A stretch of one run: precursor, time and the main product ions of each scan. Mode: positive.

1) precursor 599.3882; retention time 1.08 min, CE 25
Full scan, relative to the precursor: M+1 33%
114.880: 60, 168.037: 54, 191.161: 62, 216.123: 97, 353.916: 64, 362.883: 61, 455.328: 51, 557.498: 55
562.174: 57, 572.789: 52, 578.437: 51, 590.048: 57, 599.389: 999

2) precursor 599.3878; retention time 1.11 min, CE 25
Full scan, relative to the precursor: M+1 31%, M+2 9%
102.091: 62, 128.066: 40, 153.181: 39, 184.169: 68, 186.126: 38, 216.122: 121, 223.122: 48, 298.200: 82
480.766: 44, 526.057: 48, 599.388: 999

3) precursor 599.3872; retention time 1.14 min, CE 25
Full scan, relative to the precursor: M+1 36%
155.849: 42, 216.121: 101, 298.200: 90, 303.168: 44, 389.414: 46, 455.473: 42, 532.430: 38, 538.386: 41
599.389: 999

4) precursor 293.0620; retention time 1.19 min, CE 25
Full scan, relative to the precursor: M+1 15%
154.824: 107, 175.139: 105, 197.992: 111, 200.143: 115, 235.110: 97, 293.063: 999

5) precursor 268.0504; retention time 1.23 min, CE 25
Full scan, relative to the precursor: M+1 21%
111.929: 104, 127.050: 101, 259.085: 134, 268.051: 999

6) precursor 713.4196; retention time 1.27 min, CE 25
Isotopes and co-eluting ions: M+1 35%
111.933: 42, 123.116: 54, 209.829: 45, 216.122: 345, 298.201: 201, 356.033: 42, 393.779: 48, 400.762: 40
488.974: 44, 499.301: 122, 500.305: 64, 598.658: 41, 681.793: 40, 713.420: 999

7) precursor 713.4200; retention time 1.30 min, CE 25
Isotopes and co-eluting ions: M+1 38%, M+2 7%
123.116: 45, 216.122: 386, 276.740: 29, 298.200: 186, 299.203: 42, 348.065: 29, 370.736: 32, 380.406: 31
499.302: 133, 500.308: 40, 566.514: 29, 589.543: 30, 684.891: 29, 713.420: 999

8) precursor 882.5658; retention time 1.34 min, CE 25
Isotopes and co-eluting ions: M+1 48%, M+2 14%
164.130: 66, 184.167: 116, 191.173: 78, 308.243: 85, 316.348: 69, 473.365: 70, 556.388: 95, 564.282: 76
597.980: 78, 738.756: 77, 755.902: 75, 797.514: 95, 832.659: 88, 882.564: 999

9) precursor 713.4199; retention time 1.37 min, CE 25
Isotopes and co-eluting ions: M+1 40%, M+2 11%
109.070: 32, 123.116: 60, 216.122: 424, 284.123: 32, 298.200: 218, 303.262: 38, 499.301: 130, 500.307: 42
603.934: 32, 623.499: 35, 646.357: 34, 691.630: 32, 705.481: 31, 713.419: 999

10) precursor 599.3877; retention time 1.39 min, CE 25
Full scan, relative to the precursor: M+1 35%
102.091: 45, 109.931: 39, 216.122: 78, 297.817: 37, 298.200: 100, 359.023: 47, 599.389: 999

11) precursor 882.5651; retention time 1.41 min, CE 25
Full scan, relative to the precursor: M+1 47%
184.167: 84, 217.004: 85, 351.318: 95, 429.848: 78, 431.527: 81, 668.425: 88, 706.932: 69, 882.565: 999

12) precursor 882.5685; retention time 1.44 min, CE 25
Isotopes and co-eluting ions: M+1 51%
105.103: 82, 311.056: 73, 364.113: 90, 385.272: 90, 428.106: 88, 521.728: 78, 577.053: 93, 577.113: 77
882.560: 999

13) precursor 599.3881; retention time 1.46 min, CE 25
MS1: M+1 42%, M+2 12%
174.879: 119, 184.169: 166, 216.123: 171, 236.852: 107, 298.206: 154, 340.905: 112, 394.868: 141, 407.421: 132
417.857: 110, 436.429: 125, 599.388: 999

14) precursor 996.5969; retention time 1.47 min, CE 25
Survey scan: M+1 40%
110.962: 171, 172.072: 138, 189.936: 209, 218.759: 179, 239.168: 172, 264.893: 170, 297.931: 166, 368.027: 163
442.666: 134, 557.120: 160, 572.535: 172, 679.301: 195, 996.599: 999

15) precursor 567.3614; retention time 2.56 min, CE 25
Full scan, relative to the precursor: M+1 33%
107.942: 154, 137.049: 158, 169.859: 162, 187.072: 171, 212.166: 157, 388.749: 168, 423.501: 170, 484.192: 143
567.364: 999

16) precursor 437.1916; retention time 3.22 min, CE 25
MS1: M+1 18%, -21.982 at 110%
136.867: 51, 152.975: 63, 171.949: 53, 344.808: 64, 366.888: 65, 418.947: 70, 437.192: 999

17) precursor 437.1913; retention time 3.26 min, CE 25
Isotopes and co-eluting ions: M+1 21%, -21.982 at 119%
112.004: 55, 121.024: 61, 123.072: 62, 142.021: 68, 180.128: 61, 334.971: 57, 357.108: 61, 361.430: 59
362.206: 66, 393.482: 65, 437.192: 999

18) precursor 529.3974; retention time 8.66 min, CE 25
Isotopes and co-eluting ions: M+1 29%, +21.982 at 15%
141.131: 34, 149.940: 37, 184.073: 999, 259.294: 30, 302.881: 35, 337.066: 36, 383.163: 34, 412.320: 42
437.308: 40, 511.378: 40, 529.399: 414

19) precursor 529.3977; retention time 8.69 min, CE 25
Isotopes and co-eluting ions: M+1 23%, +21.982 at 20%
184.073: 999, 184.997: 21, 237.066: 29, 249.161: 29, 292.258: 28, 296.060: 27, 509.319: 22, 511.380: 33
529.399: 381

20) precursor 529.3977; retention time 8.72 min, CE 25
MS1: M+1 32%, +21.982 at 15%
152.928: 22, 184.073: 999, 185.074: 34, 189.995: 22, 370.706: 20, 529.399: 421

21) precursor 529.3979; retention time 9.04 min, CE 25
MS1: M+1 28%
104.107: 328, 110.930: 36, 112.006: 36, 121.008: 36, 156.891: 37, 184.073: 770, 409.155: 44, 511.390: 95
529.398: 999

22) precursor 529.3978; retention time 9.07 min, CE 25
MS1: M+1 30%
104.107: 319, 184.073: 633, 185.076: 19, 258.109: 14, 511.388: 67, 529.398: 999

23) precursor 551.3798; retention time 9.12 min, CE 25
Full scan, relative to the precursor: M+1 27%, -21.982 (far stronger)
104.106: 420, 118.908: 29, 146.982: 54, 150.895: 36, 204.143: 32, 454.841: 39, 476.995: 32, 492.307: 682
493.307: 145, 494.881: 35, 551.380: 999

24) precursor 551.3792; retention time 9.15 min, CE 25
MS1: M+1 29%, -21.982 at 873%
104.107: 399, 111.920: 23, 136.878: 27, 146.981: 59, 155.880: 23, 207.027: 26, 218.901: 26, 229.803: 25
411.122: 26, 492.307: 625, 493.311: 182, 505.334: 23, 546.563: 25, 551.380: 999

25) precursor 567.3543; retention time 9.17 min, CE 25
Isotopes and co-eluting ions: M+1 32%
104.106: 303, 115.132: 126, 189.048: 163, 241.776: 146, 253.890: 156, 306.247: 130, 336.691: 129, 507.669: 142
508.276: 181, 567.350: 999

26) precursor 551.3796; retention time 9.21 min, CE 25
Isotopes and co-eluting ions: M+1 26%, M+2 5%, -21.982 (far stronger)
104.107: 420, 121.133: 28, 146.982: 56, 266.194: 30, 328.184: 32, 352.875: 28, 373.820: 26, 450.474: 30
472.258: 28, 492.307: 696, 493.308: 130, 551.380: 999

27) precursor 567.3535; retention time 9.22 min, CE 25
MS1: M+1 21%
104.107: 624, 159.174: 244, 331.894: 285, 349.275: 207, 491.980: 234, 567.354: 999

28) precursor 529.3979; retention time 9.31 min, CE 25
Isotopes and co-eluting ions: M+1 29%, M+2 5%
104.107: 350, 184.073: 638, 185.077: 14, 346.332: 17, 511.387: 96, 529.398: 999

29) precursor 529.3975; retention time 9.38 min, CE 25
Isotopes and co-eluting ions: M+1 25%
104.107: 320, 112.045: 18, 138.892: 21, 140.903: 21, 184.073: 553, 185.074: 25, 346.335: 20, 363.756: 19
373.112: 21, 511.388: 67, 529.399: 999

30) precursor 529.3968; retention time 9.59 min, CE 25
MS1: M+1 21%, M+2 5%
104.052: 59, 104.107: 324, 107.098: 64, 109.014: 66, 110.041: 68, 184.073: 666, 212.176: 62, 229.115: 61
245.757: 68, 322.086: 61, 529.398: 999

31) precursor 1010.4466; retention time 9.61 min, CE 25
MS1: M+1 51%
180.922: 775, 295.305: 875, 314.072: 870, 331.339: 938, 409.717: 833, 464.169: 999, 562.980: 823, 620.488: 985
679.035: 962, 863.398: 951, 951.516: 998

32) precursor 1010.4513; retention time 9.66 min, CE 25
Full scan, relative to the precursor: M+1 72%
102.089: 804, 136.036: 795, 175.893: 655, 217.748: 775, 253.842: 744, 363.162: 999, 446.652: 908, 524.176: 748

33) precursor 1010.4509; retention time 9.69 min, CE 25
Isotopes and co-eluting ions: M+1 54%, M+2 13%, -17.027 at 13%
100.105: 740, 156.008: 781, 197.898: 744, 240.079: 806, 256.930: 786, 308.675: 685, 331.188: 999, 400.225: 682
419.799: 678, 507.689: 802, 778.189: 862

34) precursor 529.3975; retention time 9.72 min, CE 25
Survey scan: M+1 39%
104.107: 296, 105.048: 149, 184.074: 534, 185.050: 153, 213.106: 139, 279.081: 161, 300.238: 148, 326.013: 163
421.786: 166, 447.033: 208, 529.399: 999

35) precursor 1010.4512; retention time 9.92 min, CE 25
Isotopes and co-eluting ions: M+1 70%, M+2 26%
100.929: 701, 149.022: 999, 206.112: 877, 221.096: 834, 238.737: 766, 242.828: 776, 246.768: 732, 277.180: 808
318.843: 761, 398.693: 600, 673.128: 665, 673.589: 731, 702.042: 714

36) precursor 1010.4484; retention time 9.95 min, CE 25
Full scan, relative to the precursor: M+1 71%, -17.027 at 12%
135.140: 432, 149.022: 584, 243.938: 525, 275.210: 574, 331.189: 999, 340.079: 474, 467.492: 500, 490.422: 495
497.212: 636, 542.566: 479, 712.074: 570

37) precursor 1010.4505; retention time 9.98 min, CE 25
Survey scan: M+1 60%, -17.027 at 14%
101.096: 999, 101.969: 532, 115.081: 547, 149.023: 986, 157.902: 525, 158.134: 599, 374.985: 559, 375.719: 662
497.217: 750, 500.452: 715, 565.094: 573, 597.021: 536, 643.830: 577, 803.134: 625

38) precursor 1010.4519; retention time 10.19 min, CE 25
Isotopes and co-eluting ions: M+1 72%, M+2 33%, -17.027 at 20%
117.144: 675, 132.957: 761, 144.017: 713, 190.200: 721, 246.157: 774, 331.189: 999, 496.714: 614, 497.215: 947
985.147: 691

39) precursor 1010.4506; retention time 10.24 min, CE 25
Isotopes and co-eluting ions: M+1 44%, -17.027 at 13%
123.966: 843, 186.069: 957, 194.916: 900, 266.027: 874, 477.140: 936, 491.700: 855, 643.181: 999

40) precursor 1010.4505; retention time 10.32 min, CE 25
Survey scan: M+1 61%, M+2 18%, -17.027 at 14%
129.964: 835, 193.130: 902, 209.055: 999, 305.001: 817, 314.983: 846, 410.279: 947, 470.758: 820, 564.158: 923

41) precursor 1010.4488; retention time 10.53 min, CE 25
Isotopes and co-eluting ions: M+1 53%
119.038: 852, 131.046: 781, 138.990: 743, 156.025: 783, 204.843: 750, 259.793: 764, 332.988: 760, 347.309: 747
372.164: 788, 459.316: 872, 479.922: 759, 525.973: 883, 725.023: 999, 922.921: 831

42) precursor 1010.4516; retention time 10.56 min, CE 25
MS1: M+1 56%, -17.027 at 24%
117.904: 999, 121.084: 725, 131.874: 754, 205.777: 903, 217.192: 861, 336.069: 825, 363.714: 979, 435.003: 855
720.826: 854

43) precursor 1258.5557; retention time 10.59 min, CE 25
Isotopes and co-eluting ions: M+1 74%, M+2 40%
101.096: 999, 184.145: 919, 233.732: 837, 298.204: 824, 309.014: 741, 331.195: 863, 367.081: 832, 446.658: 874
482.009: 768, 590.572: 742, 715.371: 958, 835.368: 931, 933.308: 760, 1026.043: 998

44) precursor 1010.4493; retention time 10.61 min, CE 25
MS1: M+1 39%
104.105: 700, 197.980: 881, 271.721: 771, 334.185: 876, 347.095: 855, 366.947: 799, 432.101: 812, 487.386: 999
505.087: 850, 640.100: 900, 695.287: 879, 714.610: 986, 786.780: 874, 915.354: 943

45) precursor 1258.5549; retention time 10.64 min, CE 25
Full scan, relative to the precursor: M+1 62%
101.096: 547, 135.128: 449, 167.978: 459, 248.798: 597, 331.186: 736, 368.060: 478, 452.710: 543, 512.544: 512
524.478: 525, 566.443: 637, 756.194: 634, 812.843: 559, 1129.865: 999, 1161.714: 648

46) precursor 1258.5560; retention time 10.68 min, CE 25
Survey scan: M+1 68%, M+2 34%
101.096: 498, 128.914: 426, 147.134: 378, 231.100: 486, 247.967: 423, 249.111: 479, 331.190: 999, 334.241: 403
448.030: 429, 569.710: 445, 665.364: 477, 845.254: 400, 989.177: 404, 1129.947: 666

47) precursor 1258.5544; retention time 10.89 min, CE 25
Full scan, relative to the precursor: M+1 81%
101.094: 437, 102.924: 349, 129.994: 340, 131.125: 309, 148.975: 344, 177.202: 317, 191.140: 330, 209.079: 608
231.102: 646, 249.110: 522, 331.190: 999, 371.936: 296, 469.969: 321, 1106.552: 293

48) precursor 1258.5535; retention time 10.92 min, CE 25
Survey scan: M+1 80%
101.096: 718, 105.890: 524, 128.904: 518, 152.095: 483, 167.033: 620, 331.189: 999, 572.403: 486, 644.596: 650
743.117: 526, 826.939: 516, 877.358: 516, 1033.460: 494, 1054.859: 504, 1055.181: 600

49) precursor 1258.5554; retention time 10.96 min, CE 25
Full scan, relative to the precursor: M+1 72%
101.096: 429, 160.932: 324, 171.834: 348, 209.080: 378, 267.995: 422, 331.192: 999, 361.657: 361, 361.696: 318
389.862: 317, 563.325: 342, 836.877: 351, 892.498: 355, 1122.122: 351, 1129.887: 723

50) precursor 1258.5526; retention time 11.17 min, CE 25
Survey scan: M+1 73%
179.815: 555, 185.007: 654, 210.891: 576, 229.224: 578, 299.702: 552, 331.187: 744, 566.151: 561, 747.231: 554
790.543: 640, 839.364: 591, 1106.653: 962, 1125.750: 649, 1129.893: 999, 1150.661: 563

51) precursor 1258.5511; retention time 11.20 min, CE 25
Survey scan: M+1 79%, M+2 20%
113.052: 549, 281.201: 599, 372.448: 574, 437.941: 564, 530.557: 567, 574.376: 622, 683.967: 731, 693.578: 629
833.621: 534, 924.333: 802, 977.667: 596, 1129.895: 999, 1246.207: 600

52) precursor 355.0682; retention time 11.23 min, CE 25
108.996: 113, 122.047: 109, 171.896: 123, 296.252: 133, 355.069: 999

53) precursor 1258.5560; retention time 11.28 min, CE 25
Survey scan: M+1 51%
164.793: 826, 218.895: 842, 269.232: 963, 365.814: 789, 397.666: 805, 406.004: 878, 427.149: 780, 435.053: 828
445.357: 807, 641.445: 999, 733.928: 905, 914.888: 836, 1059.999: 887, 1128.730: 925

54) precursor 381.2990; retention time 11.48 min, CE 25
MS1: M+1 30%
117.132: 73, 126.881: 61, 147.045: 71, 288.769: 62, 381.299: 999

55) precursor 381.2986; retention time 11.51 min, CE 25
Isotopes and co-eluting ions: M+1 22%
101.911: 42, 109.100: 66, 268.884: 49, 337.828: 60, 343.268: 50, 348.719: 49, 381.299: 999

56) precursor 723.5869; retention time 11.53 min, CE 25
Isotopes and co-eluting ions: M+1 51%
111.121: 65, 124.843: 66, 166.011: 65, 173.190: 65, 184.172: 107, 191.238: 70, 247.160: 76, 340.321: 234
456.315: 71, 504.141: 89, 545.476: 65, 664.323: 107, 701.275: 67, 723.586: 999

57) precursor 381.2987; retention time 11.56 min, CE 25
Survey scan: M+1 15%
179.118: 75, 265.254: 94, 369.286: 87, 381.299: 999

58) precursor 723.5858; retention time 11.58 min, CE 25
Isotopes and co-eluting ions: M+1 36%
305.094: 82, 340.320: 257, 535.942: 81, 609.309: 77, 620.742: 79, 655.009: 70, 723.587: 999

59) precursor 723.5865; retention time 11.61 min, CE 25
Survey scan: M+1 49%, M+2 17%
122.928: 78, 169.879: 77, 260.255: 68, 268.068: 85, 335.695: 73, 340.320: 191, 344.702: 77, 378.880: 77
388.119: 88, 487.819: 72, 723.586: 999

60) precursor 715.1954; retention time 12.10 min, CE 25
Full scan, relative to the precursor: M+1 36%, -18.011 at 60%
121.028: 969, 141.023: 204, 153.055: 185, 198.963: 165, 306.046: 141, 320.817: 160, 326.848: 191, 345.740: 190
374.212: 174, 424.040: 143, 440.028: 149, 608.658: 170, 697.182: 999, 705.934: 191

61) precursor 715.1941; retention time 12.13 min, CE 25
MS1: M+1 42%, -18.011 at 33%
120.094: 136, 121.028: 999, 167.170: 137, 188.969: 121, 367.028: 143, 385.203: 126, 386.105: 129, 391.146: 153
438.758: 145, 525.079: 136, 532.591: 146, 603.439: 152, 697.188: 910

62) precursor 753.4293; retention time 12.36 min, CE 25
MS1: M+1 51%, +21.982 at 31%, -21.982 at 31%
101.010: 144, 121.085: 128, 181.195: 129, 197.134: 135, 243.910: 164, 283.012: 129, 283.714: 125, 381.282: 129
434.144: 132, 669.321: 138, 753.429: 999

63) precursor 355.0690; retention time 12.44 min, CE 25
103.014: 161, 112.978: 189, 131.976: 196, 133.101: 176, 199.990: 172, 266.932: 176, 270.249: 191, 285.010: 462
355.069: 999

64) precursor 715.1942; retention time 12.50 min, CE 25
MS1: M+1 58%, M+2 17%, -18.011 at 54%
112.104: 105, 121.028: 960, 140.827: 115, 237.241: 121, 306.889: 103, 306.901: 100, 307.831: 122, 316.702: 133
327.316: 107, 630.811: 111, 637.509: 133, 692.074: 118, 697.181: 999

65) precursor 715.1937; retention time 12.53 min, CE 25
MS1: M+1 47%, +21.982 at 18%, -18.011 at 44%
121.028: 999, 164.834: 128, 238.928: 121, 268.103: 149, 697.181: 941, 698.187: 254

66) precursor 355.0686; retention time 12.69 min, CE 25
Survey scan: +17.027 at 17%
133.103: 95, 219.042: 87, 345.065: 181, 355.070: 999

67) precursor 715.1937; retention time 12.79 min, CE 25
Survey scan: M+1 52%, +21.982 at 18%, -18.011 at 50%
121.028: 999, 121.930: 109, 144.056: 112, 352.102: 120, 364.369: 138, 427.229: 119, 489.111: 129, 517.168: 130
567.324: 138, 648.795: 139, 663.576: 127, 678.239: 151, 697.183: 993

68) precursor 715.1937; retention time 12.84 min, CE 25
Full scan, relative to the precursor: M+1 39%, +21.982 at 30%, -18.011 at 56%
109.098: 127, 121.028: 916, 125.090: 108, 129.966: 115, 210.979: 139, 347.230: 125, 375.950: 101, 415.898: 135
454.551: 104, 481.036: 110, 498.124: 109, 645.382: 120, 645.674: 128, 697.183: 999

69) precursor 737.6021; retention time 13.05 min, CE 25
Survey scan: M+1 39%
109.842: 67, 116.107: 368, 126.011: 73, 134.122: 73, 232.158: 63, 248.311: 82, 340.321: 122, 369.778: 59
420.252: 82, 671.689: 70, 683.383: 84, 737.601: 999

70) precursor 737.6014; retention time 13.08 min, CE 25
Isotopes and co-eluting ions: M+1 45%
105.033: 51, 116.106: 298, 139.967: 53, 211.151: 49, 219.109: 59, 228.056: 59, 283.083: 62, 340.318: 79
376.389: 54, 381.200: 61, 397.034: 53, 453.851: 59, 480.511: 72, 737.603: 999

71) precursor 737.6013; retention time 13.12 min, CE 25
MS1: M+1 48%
111.138: 73, 116.106: 280, 136.175: 62, 168.964: 74, 315.958: 62, 340.320: 153, 444.384: 63, 446.272: 59
450.378: 66, 551.300: 66, 606.626: 72, 737.603: 999

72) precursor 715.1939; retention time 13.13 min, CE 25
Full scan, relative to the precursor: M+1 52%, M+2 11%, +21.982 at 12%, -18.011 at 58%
120.147: 137, 121.028: 999, 132.172: 130, 186.983: 108, 215.944: 110, 244.220: 112, 253.847: 104, 292.183: 111
322.826: 131, 338.013: 101, 394.727: 116, 455.710: 120, 697.183: 986

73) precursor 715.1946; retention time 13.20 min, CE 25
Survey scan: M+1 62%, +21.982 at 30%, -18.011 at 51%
106.115: 109, 121.028: 999, 242.100: 90, 383.398: 117, 446.288: 112, 498.173: 103, 506.089: 103, 656.355: 106
697.184: 802, 698.187: 185, 701.504: 107

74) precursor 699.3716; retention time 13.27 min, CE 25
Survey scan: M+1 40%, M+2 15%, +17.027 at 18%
118.970: 145, 119.085: 999, 121.028: 958, 144.163: 132, 182.946: 165, 238.881: 141, 249.033: 135, 280.760: 151
344.823: 136, 418.194: 139, 610.109: 131, 660.927: 149, 667.523: 141, 697.184: 264

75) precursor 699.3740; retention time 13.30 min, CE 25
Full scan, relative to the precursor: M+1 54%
119.085: 999, 121.028: 875, 132.979: 187, 135.930: 146, 149.023: 147, 238.038: 158, 244.144: 145, 258.230: 160
258.919: 150, 379.184: 155, 638.808: 183, 673.985: 143, 697.183: 420, 699.371: 163

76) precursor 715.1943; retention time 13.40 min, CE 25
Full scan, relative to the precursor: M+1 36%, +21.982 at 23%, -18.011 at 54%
113.937: 125, 121.028: 942, 157.106: 126, 168.922: 130, 172.052: 123, 175.849: 123, 487.237: 139, 493.573: 121
581.811: 170, 583.479: 139, 606.897: 141, 622.713: 157, 697.183: 999, 698.187: 266

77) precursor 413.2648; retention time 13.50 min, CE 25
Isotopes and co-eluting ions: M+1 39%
115.078: 92, 128.912: 75, 216.959: 96, 219.111: 98, 287.314: 100, 315.769: 98, 413.265: 999

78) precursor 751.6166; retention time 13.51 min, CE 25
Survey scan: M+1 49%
106.009: 119, 153.034: 104, 281.011: 107, 317.772: 100, 318.821: 121, 368.352: 153, 487.110: 113, 578.043: 108
751.618: 999

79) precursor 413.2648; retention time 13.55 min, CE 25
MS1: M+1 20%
138.063: 71, 170.868: 79, 201.953: 88, 413.264: 999

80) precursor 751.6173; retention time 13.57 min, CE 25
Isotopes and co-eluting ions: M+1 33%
144.181: 155, 153.816: 146, 234.130: 142, 310.340: 138, 323.183: 142, 340.867: 138, 368.354: 183, 526.208: 175
751.617: 999

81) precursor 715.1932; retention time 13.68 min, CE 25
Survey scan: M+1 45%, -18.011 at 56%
121.028: 977, 139.847: 159, 157.125: 143, 190.209: 132, 346.883: 129, 495.964: 118, 556.380: 116, 564.153: 128
697.182: 999

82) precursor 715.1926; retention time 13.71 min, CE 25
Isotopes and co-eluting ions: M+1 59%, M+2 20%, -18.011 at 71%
121.028: 817, 155.100: 132, 162.002: 119, 205.950: 115, 231.212: 102, 276.860: 122, 335.296: 115, 335.979: 127
421.765: 110, 474.757: 110, 580.061: 118, 611.069: 123, 697.185: 999, 698.185: 219

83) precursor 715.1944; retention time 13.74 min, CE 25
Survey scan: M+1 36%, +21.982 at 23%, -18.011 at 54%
121.028: 999, 149.929: 116, 174.868: 111, 314.325: 135, 329.895: 108, 397.969: 103, 402.062: 129, 451.028: 107
548.966: 114, 556.521: 128, 581.538: 107, 609.879: 108, 697.184: 889, 698.183: 180

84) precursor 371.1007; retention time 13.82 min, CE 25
103.044: 406, 140.078: 379, 170.106: 368, 267.822: 386, 355.069: 999, 371.100: 995

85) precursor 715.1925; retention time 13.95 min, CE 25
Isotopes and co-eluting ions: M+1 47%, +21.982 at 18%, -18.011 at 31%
107.929: 99, 119.943: 96, 121.028: 854, 141.142: 91, 150.116: 86, 191.824: 117, 210.792: 113, 342.833: 105
561.434: 101, 632.415: 108, 697.186: 999, 698.193: 174

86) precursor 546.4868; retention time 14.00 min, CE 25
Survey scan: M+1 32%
149.186: 102, 229.163: 84, 264.115: 103, 299.181: 105, 546.489: 999

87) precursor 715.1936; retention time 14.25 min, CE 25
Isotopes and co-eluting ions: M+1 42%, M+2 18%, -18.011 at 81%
121.028: 999, 128.073: 152, 140.930: 125, 153.905: 111, 155.109: 124, 180.867: 135, 192.966: 119, 277.996: 151
291.938: 127, 313.091: 113, 395.341: 120, 572.077: 110, 654.186: 110, 697.182: 916

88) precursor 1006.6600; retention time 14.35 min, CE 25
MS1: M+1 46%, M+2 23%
117.157: 343, 286.995: 378, 487.202: 485, 529.432: 412, 579.543: 425, 635.245: 435, 653.248: 999, 691.306: 543
709.316: 950, 765.383: 774, 832.311: 507, 846.089: 387, 855.922: 365

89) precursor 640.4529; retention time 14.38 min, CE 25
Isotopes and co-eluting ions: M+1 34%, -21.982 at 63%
211.152: 21, 232.782: 25, 392.784: 28, 427.440: 26, 464.853: 24, 496.548: 25, 579.576: 22, 592.027: 22
614.041: 22, 621.152: 41, 640.453: 999

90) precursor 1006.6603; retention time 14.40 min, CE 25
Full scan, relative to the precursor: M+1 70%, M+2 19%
113.931: 568, 147.170: 600, 206.873: 573, 270.110: 649, 298.856: 551, 321.165: 553, 366.999: 749, 375.166: 621
482.089: 541, 543.250: 555, 653.257: 999, 691.310: 856, 694.596: 679, 709.316: 757

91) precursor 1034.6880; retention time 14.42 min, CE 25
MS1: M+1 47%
136.983: 427, 168.967: 388, 184.197: 440, 227.903: 373, 303.355: 450, 353.421: 493, 392.448: 430, 504.433: 441
555.418: 478, 582.924: 433, 828.506: 515, 863.309: 495, 962.288: 434, 1034.685: 999

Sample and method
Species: Hevea confusa
Instrument: Thermo LTQ XL
Material: latex
Method: positive mode, reversed phase C18
Sample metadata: sample source: Latex; chromatography: Reversed phase; CERI L-column3 C18 Metal-Free column (100 x 2mm, 2µm)
Dataset: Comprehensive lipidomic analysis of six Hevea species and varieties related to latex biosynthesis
